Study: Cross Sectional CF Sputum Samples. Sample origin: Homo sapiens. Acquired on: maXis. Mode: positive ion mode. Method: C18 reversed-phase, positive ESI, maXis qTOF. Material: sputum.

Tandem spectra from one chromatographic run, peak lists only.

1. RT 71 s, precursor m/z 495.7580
127.086 100; 155.081 81; 419.224 37; 253.137 19; 457.253 16; 477.246 16; 418.718 15; 479.194 14; 128.089 14; 227.101 13; 247.144 13; 251.104 13; 224.144 13; 371.187 13; 213.117 12; 360.752 12; 463.168 12; 423.211 12; 303.059 11; 399.199 11; 244.124 11; 260.140 11; 370.193 11; 468.755 11; 254.125 11; 269.156 11; 297.156 11; 310.174 11

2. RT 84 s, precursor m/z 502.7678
341.183 100; 244.127 46; 155.082 34; 195.109 33; 324.158 32; 411.189 26; 412.195 17; 333.178 17; 110.069 17; 492.797 17; 158.106 16; 101.072 16; 392.117 16; 468.201 16; 130.050 16; 475.689 16; 492.768 15; 129.106 15; 169.972 15; 277.696 15; 332.676 15; 380.219 15; 425.743 15; 343.085 15; 227.129 15; 328.154 15; 493.778 15; 245.131 14

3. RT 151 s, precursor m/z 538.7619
155.080 100; 244.129 98; 147.074 48; 227.100 31; 245.131 30; 252.135 27; 461.739 26; 427.143 21; 466.215 21; 215.075 21; 279.076 20; 516.220 20; 388.697 19; 487.735 19; 226.115 19; 507.244 19; 366.183 19; 330.213 18; 355.156 18; 180.184 18; 349.183 18; 316.947 18; 477.260 18; 102.059 18; 113.974 18; 367.146 18; 99.055 17; 536.810 17

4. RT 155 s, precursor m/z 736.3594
736.358 100; 672.355 23; 458.692 23; 733.334 22; 245.046 20; 496.254 20; 728.352 19; 133.059 19; 663.349 18; 342.179 16; 636.280 16; 389.199 16; 579.001 16; 581.098 16; 136.057 15; 673.325 15; 197.097 15; 501.694 15; 632.815 14; 576.726 14; 721.245 13; 214.129 12; 258.111 12; 654.292 11; 275.141 11; 734.287 11; 532.934 11; 397.181 11

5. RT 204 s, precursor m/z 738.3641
738.364 100; 211.140 14; 183.143 13; 720.349 11; 724.293 10; 129.068 10; 496.297 10; 310.210 10; 528.338 10; 425.237 9; 310.125 8; 86.096 8; 157.098 8; 312.158 8; 283.169 8; 395.306 7; 505.745 7; 609.318 7; 721.352 6; 560.270 6; 247.101 6; 423.291 6; 572.333 6; 110.078 6; 372.184 6; 488.908 6; 608.288 6; 136.073 6

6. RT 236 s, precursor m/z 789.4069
229.154 100; 559.238 13; 279.139 12; 384.921 11; 698.259 10; 230.157 10; 231.168 10; 398.172 9; 745.117 9; 780.878 9; 323.164 9; 229.184 9; 534.813 8; 330.166 8; 505.272 8; 442.196 8; 227.923 8; 457.781 8; 628.322 8; 229.110 7; 400.194 7; 413.195 7; 442.166 7; 624.799 7; 349.143 7; 464.685 7; 216.138 7; 250.116 7

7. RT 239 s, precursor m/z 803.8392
229.153 100; 230.156 13; 559.236 13; 798.323 11; 455.182 10; 136.075 8; 279.135 8; 229.186 7; 541.218 7; 531.231 6; 699.241 6; 681.238 6; 673.359 6; 211.143 6; 504.254 6; 495.276 5; 204.088 5; 245.073 5; 532.246 5; 350.141 5; 129.102 5; 231.158 5; 244.123 5; 410.218 4; 672.340 4; 798.402 4; 799.314 4; 801.911 4

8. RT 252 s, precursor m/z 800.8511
229.153 100; 699.246 32; 574.240 29; 798.316 25; 230.160 24; 263.140 23; 388.126 16; 546.244 15; 107.082 15; 652.343 14; 231.164 14; 700.250 14; 484.234 14; 681.230 14; 290.980 13; 232.174 13; 219.152 12; 314.097 12; 136.076 12; 456.191 12; 602.443 12; 200.132 12; 312.180 12; 116.067 12; 181.055 12; 465.374 12; 187.146 12; 377.144 12

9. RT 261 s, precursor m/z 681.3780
229.155 100; 213.154 22; 227.174 21; 337.102 18; 445.777 13; 593.005 13; 638.358 13; 185.165 12; 189.085 12; 378.408 12; 678.314 12; 86.099 12; 515.281 12; 129.106 12; 207.098 12; 458.777 12; 489.757 12; 586.098 11; 263.160 11; 227.962 11; 236.129 11; 510.260 11; 393.679 11; 527.090 11; 369.692 10; 342.220 10; 541.320 10; 233.121 10

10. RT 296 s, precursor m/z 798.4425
229.155 100; 486.231 30; 682.356 22; 230.155 19; 487.232 16; 509.219 15; 440.219 14; 668.344 14; 169.136 13; 373.149 13; 683.361 13; 458.235 12; 650.351 12; 704.329 11; 342.264 10; 196.136 9; 131.076 9; 375.683 9; 288.135 8; 508.214 8; 653.037 8; 300.187 8; 321.201 8; 549.304 8; 651.357 8; 243.130 8; 610.816 8; 712.866 8

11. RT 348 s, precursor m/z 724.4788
437.192 100; 438.196 52; 310.286 21; 325.168 14; 462.138 12; 122.109 12; 184.174 12; 173.133 12; 308.975 11; 419.258 11; 438.242 11; 439.194 11; 439.238 11; 185.025 11; 311.271 11; 338.095 10; 115.080 10; 261.033 10; 538.751 10; 223.114 10; 240.132 10; 129.099 9; 440.771 9; 230.955 9; 289.037 9; 172.031 9; 134.020 9; 419.230 9

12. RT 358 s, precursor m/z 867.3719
453.166 100; 454.174 45; 455.163 26; 437.190 17; 129.070 14; 355.216 13; 667.395 12; 456.172 12; 229.125 11; 248.105 11; 397.225 11; 142.103 11; 457.181 11; 450.980 11; 571.377 11; 451.216 10; 84.041 10; 172.981 10; 372.783 10; 488.249 10; 458.291 10; 584.654 10; 265.189 9; 830.712 9; 456.289 9; 457.054 9; 473.251 9; 216.111 9
